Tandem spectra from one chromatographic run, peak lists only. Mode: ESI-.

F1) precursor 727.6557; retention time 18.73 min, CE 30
mz  Abund
253.2173  79
381.3722  41
382.3770  37
423.4041  34
424.4145  96
425.4183  95
436.4153  47
437.4208  78
631.6243  32
649.6293  32
665.6225  58
666.6349  186
667.6389  999
668.6469  54

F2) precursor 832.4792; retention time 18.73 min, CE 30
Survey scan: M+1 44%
mz  Abund
94.4819  802
245.5816  887
289.0844  999

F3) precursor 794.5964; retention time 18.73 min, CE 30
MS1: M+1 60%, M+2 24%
mz  Abund
97.0660  31
100.9334  999
101.9338  35
129.0190  66
129.0561  41
158.9753  664
159.0662  38

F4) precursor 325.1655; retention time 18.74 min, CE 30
mz  Abund
264.0903  966
314.3507  999

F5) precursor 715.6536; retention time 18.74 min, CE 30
mz  Abund
80.9173  698
274.1366  696
655.6248  999

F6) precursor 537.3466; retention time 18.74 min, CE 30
mz  Abund
74.2309  734
86.7812  560
99.3226  638
109.8093  535
289.8344  619
409.6162  592
477.3263  999

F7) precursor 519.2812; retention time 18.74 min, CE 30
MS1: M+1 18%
mz  Abund
59.0140  999
74.0247  712
113.0605  774
232.8244  711

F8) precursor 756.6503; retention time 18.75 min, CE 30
mz  Abund
121.0293  704
383.3529  101
411.3863  43
426.3960  78
438.3948  55
696.6511  999
697.6541  122

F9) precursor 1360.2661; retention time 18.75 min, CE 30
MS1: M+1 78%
mz  Abund
157.0839  43
184.1340  45
422.4065  61
616.7347  50
664.6255  999
665.6315  187
911.8465  50

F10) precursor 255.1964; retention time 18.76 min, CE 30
mz  Abund
176.8711  98
255.1989  999

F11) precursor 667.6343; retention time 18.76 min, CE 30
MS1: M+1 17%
mz  Abund
241.2181  25
253.2167  87
254.2204  50
255.2538  29
352.3661  29
353.3712  25
381.3755  58
382.3747  55
422.4022  25
423.4039  61
424.4135  120
425.4176  128
436.4123  53
437.4197  122
619.6198  60
631.6223  57
649.6348  55
667.6370  999

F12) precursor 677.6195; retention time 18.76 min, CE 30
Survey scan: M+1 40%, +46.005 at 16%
mz  Abund
584.0143  391
634.6110  999

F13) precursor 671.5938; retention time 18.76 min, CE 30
mz  Abund
86.6688  930
163.9840  999
178.4873  974
366.0551  860
421.1709  976

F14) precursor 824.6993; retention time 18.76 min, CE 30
mz  Abund
97.0657  32
100.9335  999
101.9336  33
158.9754  657
159.0660  34
159.9753  36

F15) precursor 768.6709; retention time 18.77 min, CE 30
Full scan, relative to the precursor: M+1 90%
mz  Abund
103.0039  407
103.0403  999
158.0933  271
296.2966  270
447.9727  287
624.4455  267
679.2986  300

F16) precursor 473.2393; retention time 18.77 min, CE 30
mz  Abund
59.0138  999
350.1559  273
353.0286  294

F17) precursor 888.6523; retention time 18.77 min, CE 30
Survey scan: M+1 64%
mz  Abund
141.0165  999
283.1982  138
575.7253  150
815.6948  937

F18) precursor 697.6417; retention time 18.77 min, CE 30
mz  Abund
241.2170  247
337.3475  346
338.3515  336
366.3865  310
383.3534  755
384.3572  906
411.3864  647
412.3878  824
426.3951  451
427.3987  684
438.3951  339
439.3989  530
454.4256  372
455.4296  567
467.4302  459
637.6240  999
661.6323  224
679.6439  349

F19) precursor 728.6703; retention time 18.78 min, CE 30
mz  Abund
194.9275  61
253.2166  95
254.2227  116
279.2338  124
281.2490  377
323.1788  59
382.3793  65
424.4102  108
425.4200  176
426.4191  80
437.4196  126
438.4243  124
635.0793  71
664.2797  66
666.6411  89
667.6411  243
668.6462  999
669.6595  72

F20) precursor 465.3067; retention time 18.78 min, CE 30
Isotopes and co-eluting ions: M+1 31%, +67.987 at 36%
mz  Abund
56.0455  107
59.0137  999
63.9367  105
247.1565  94
366.8387  95
405.2886  317
415.0406  93

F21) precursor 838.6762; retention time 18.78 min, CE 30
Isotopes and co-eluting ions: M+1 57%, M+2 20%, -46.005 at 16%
mz  Abund
141.0168  999
173.0451  311
696.6543  240

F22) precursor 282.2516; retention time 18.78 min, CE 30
mz  Abund
55.6922  61
73.3158  59
84.7778  72
132.7473  66
182.7909  61
211.5878  67
222.0671  59
282.2521  999

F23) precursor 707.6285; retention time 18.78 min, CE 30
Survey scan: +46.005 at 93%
mz  Abund
96.0952  213
199.0791  215
664.6269  999
672.8298  225

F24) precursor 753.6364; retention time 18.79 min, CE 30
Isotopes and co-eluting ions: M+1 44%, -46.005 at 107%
mz  Abund
87.0084  212
88.0036  999
124.0034  200
172.1774  178
286.0002  192
302.2518  163
308.9540  174
324.2529  224

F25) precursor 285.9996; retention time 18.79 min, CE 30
mz  Abund
59.0137  999
65.1387  193
76.6974  201
84.4194  225
88.2497  181
116.3601  199
178.7451  201

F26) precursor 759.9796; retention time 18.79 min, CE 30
mz  Abund
121.0296  58
152.9961  250
277.2172  145
278.2202  45
279.2326  400
280.2356  46
303.1896  56
303.2330  999
304.2375  170
305.2486  215
306.2552  38
439.2278  50
697.6609  62
698.6529  80
699.6618  605
700.6617  67

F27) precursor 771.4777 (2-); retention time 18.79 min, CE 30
mz  Abund
152.9954  174
155.1269  72
271.7494  77
301.2191  79
303.2325  999
304.2350  154
305.2500  176
306.2516  74
439.2249  172

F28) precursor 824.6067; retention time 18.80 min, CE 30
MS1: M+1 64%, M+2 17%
mz  Abund
97.0657  42
100.9336  999
115.9206  153
127.0011  40
127.0399  33
158.9754  772
159.0662  54

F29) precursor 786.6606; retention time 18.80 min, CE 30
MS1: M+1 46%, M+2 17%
mz  Abund
88.0045  66
89.0243  63
121.0294  999
309.2785  77
337.3119  48
664.6225  747
665.6373  108
696.6574  67
740.7794  54

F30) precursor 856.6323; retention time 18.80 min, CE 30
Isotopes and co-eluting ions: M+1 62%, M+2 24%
mz  Abund
100.9334  999
101.9339  33
158.9753  726
159.0667  37
159.9770  32

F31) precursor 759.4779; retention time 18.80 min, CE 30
mz  Abund
152.9960  143
277.2173  144
279.2328  250
303.2331  706
304.2367  127
305.2480  197
338.3514  35
384.3608  72
385.3591  40
412.3909  52
413.3927  50
427.3993  36
439.2276  55
455.4320  34
696.6587  37
697.6541  106
698.6582  999
699.6606  371

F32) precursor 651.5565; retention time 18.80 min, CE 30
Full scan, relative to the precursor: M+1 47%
mz  Abund
80.0395  626
182.0227  637
403.0544  593
591.5839  999

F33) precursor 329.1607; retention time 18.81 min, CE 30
mz  Abund
59.0139  999
87.0087  332
129.9418  250
143.0727  282
329.1634  505

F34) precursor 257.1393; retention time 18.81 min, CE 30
mz  Abund
57.0347  421
87.0091  543
108.8979  395
153.0922  425
257.1413  999

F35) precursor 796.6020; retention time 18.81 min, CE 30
mz  Abund
85.0031  842
100.9335  880
101.9167  829
160.0366  904
349.9035  842
472.7035  999

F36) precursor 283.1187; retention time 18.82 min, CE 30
mz  Abund
59.0139  999

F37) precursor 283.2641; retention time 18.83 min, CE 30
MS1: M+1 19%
mz  Abund
201.0249  7
283.2642  999

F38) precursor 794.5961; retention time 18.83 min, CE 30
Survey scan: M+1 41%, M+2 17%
mz  Abund
96.9598  183
100.9334  999
158.9754  706
621.5556  143

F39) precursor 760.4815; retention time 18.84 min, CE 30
mz  Abund
152.9957  285
275.1998  43
277.2175  180
278.2220  51
279.2326  328
280.2378  120
295.3125  40
303.2331  999
303.2753  70
304.2362  450
305.2482  271
306.2534  115
439.2276  84
698.6650  62
699.6608  229
700.6607  58
756.9298  41

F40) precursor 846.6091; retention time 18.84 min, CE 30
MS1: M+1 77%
mz  Abund
89.2404  113
110.8779  103
112.2211  122
132.9444  117
148.9527  999
196.3445  102
242.6260  104

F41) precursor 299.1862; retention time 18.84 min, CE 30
mz  Abund
57.0345  277
59.0138  943
87.0086  541
93.9025  289
195.9514  261
205.8406  306
217.0027  999
243.0540  321
293.9023  268

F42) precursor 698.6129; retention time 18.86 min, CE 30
mz  Abund
241.2165  475
281.2510  380
333.3672  279
366.3834  319
383.3551  405
384.3583  443
411.3911  614
412.3892  906
413.3910  646
439.4042  312
454.4243  411
455.4316  446
456.4321  424
468.4357  461
637.6328  301
638.6361  999
662.6412  300
680.6486  317

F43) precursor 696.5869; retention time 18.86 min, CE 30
mz  Abund
241.2168  229
253.2175  224
269.2487  135
270.2440  113
281.2479  125
337.3472  190
365.3802  364
382.3684  119
383.3529  467
392.3914  121
410.3997  242
411.3841  999
426.3940  329
438.3934  251
454.4257  723
466.4260  463
636.6288  692
678.6415  159

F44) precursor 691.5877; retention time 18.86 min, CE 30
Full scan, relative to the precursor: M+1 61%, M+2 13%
mz  Abund
75.2284  865
76.7672  800
101.6095  999
107.5231  842
123.7496  827
139.3226  931
222.1349  848
283.4691  956
475.3474  897

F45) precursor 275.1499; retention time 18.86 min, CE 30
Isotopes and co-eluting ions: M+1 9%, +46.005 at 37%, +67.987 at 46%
mz  Abund
59.0140  999
87.0088  492
99.0454  514
180.1091  468
249.9406  430
275.1522  664

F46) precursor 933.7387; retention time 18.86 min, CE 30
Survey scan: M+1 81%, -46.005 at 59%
mz  Abund
135.1725  64
141.9670  65
161.9732  71
168.0434  321
353.3664  67
456.0237  64
756.6603  64
859.7285  999
860.7240  143

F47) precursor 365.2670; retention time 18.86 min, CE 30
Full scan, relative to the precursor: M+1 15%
mz  Abund
59.0139  165
94.9342  161
283.2653  999
365.2708  278

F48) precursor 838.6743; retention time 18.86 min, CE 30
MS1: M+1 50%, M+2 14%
mz  Abund
88.0668  45
141.0171  60
196.0396  50
265.2177  139
279.2332  999
329.7236  42
341.7730  42
381.3752  296
395.3906  91

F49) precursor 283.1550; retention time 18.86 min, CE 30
mz  Abund
282.2517  5
283.1558  8
283.1969  13
283.2642  999

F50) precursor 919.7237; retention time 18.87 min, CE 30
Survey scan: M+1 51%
mz  Abund
475.7325  961
845.1359  999

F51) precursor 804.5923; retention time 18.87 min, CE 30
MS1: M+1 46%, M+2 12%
mz  Abund
274.3380  219
312.1214  234
335.7137  185
473.3821  215
632.4284  194
804.6035  999

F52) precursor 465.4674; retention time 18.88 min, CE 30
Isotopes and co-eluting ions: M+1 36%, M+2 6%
mz  Abund
59.0138  158
61.9883  19
66.0712  11
160.9840  10
198.9066  12
297.2747  11
368.4208  11
405.2870  50
406.2890  12
465.4681  999

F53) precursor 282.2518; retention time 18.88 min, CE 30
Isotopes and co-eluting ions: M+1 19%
mz  Abund
282.2520  999

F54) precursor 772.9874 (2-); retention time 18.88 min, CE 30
mz  Abund
152.9958  166
303.2330  999
304.2360  209
305.2483  437
306.2519  77
439.2254  135
441.2413  40

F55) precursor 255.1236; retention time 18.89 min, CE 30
mz  Abund
87.0082  701
255.1251  999

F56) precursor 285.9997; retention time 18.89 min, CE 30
mz  Abund
56.8767  145
59.0137  999
66.1061  140
69.6924  132
70.6061  150
82.3972  117
96.1998  134
127.4217  124
277.5347  141

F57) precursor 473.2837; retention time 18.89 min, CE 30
mz  Abund
58.9091  63
59.0139  300
68.0359  67
87.0088  123
473.2802  999

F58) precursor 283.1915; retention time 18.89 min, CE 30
mz  Abund
283.1966  13
283.2642  999

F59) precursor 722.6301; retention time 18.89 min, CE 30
mz  Abund
124.8659  387
632.5992  999
666.7347  422
666.8653  410

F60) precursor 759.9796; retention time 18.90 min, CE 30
mz  Abund
121.0299  144
121.0512  47
152.9963  332
211.7501  42
277.2171  219
279.2336  326
280.2374  56
303.2330  999
304.2361  246
305.2490  435
306.2501  62
439.2218  115

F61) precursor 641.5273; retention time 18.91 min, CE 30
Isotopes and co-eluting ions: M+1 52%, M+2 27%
mz  Abund
94.9969  999
352.2816  757
367.0262  676

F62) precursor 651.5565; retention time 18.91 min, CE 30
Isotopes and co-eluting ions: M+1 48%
mz  Abund
128.8674  911
141.8977  958
153.8124  827
169.9264  999
193.8633  942

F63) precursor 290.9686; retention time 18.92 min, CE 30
mz  Abund
59.0138  135
61.9882  999
219.0764  81
288.8436  66

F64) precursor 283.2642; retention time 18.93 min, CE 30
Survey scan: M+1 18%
mz  Abund
201.0247  5
283.2643  999

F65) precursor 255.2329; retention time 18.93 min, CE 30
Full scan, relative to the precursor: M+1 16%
mz  Abund
59.0137  7
123.0812  5
255.2326  999

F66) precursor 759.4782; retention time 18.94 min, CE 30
mz  Abund
121.0293  434
152.9964  249
207.7816  70
275.2023  88
277.2184  235
279.2328  314
303.2333  999
304.2376  160
305.2493  427
439.2260  78
616.5093  80
698.6566  113

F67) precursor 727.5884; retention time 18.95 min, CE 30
mz  Abund
101.1019  90
121.0296  166
132.8800  83
234.7417  90
279.2339  102
281.2492  176
302.9157  98
619.9967  85
666.6387  275
667.6443  999
678.1012  92

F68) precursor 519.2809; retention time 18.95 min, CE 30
mz  Abund
59.0139  999
242.2428  778
297.2071  607
462.9091  631

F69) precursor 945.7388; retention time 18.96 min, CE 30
mz  Abund
98.5621  999
99.7390  979

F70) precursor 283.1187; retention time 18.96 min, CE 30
mz  Abund
201.0251  999

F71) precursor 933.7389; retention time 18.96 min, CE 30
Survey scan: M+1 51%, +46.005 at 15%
mz  Abund
129.5746  216
168.0427  328
740.6340  224
859.7251  999

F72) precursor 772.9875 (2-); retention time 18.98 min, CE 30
mz  Abund
152.9957  183
303.2329  999
304.2362  192
305.2482  401
306.2517  78
439.2254  129
441.2402  42

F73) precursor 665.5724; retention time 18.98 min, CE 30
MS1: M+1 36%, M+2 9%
mz  Abund
97.8634  743
212.8470  954
533.1752  999

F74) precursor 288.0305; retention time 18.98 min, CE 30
mz  Abund
59.0138  999
185.9619  59
203.9730  108
227.9725  137
228.9814  40

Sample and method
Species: Caenorhabditis elegans
Acquired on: Thermo Orbitrap ID-X Tribrid
Time: day 1 adult
Material: whole worms (day 1 adults)
Medium: NGM plates with OP50, 51 mM NaCl
Genotype: wild type
Method: negative mode lipidomics, C18
Run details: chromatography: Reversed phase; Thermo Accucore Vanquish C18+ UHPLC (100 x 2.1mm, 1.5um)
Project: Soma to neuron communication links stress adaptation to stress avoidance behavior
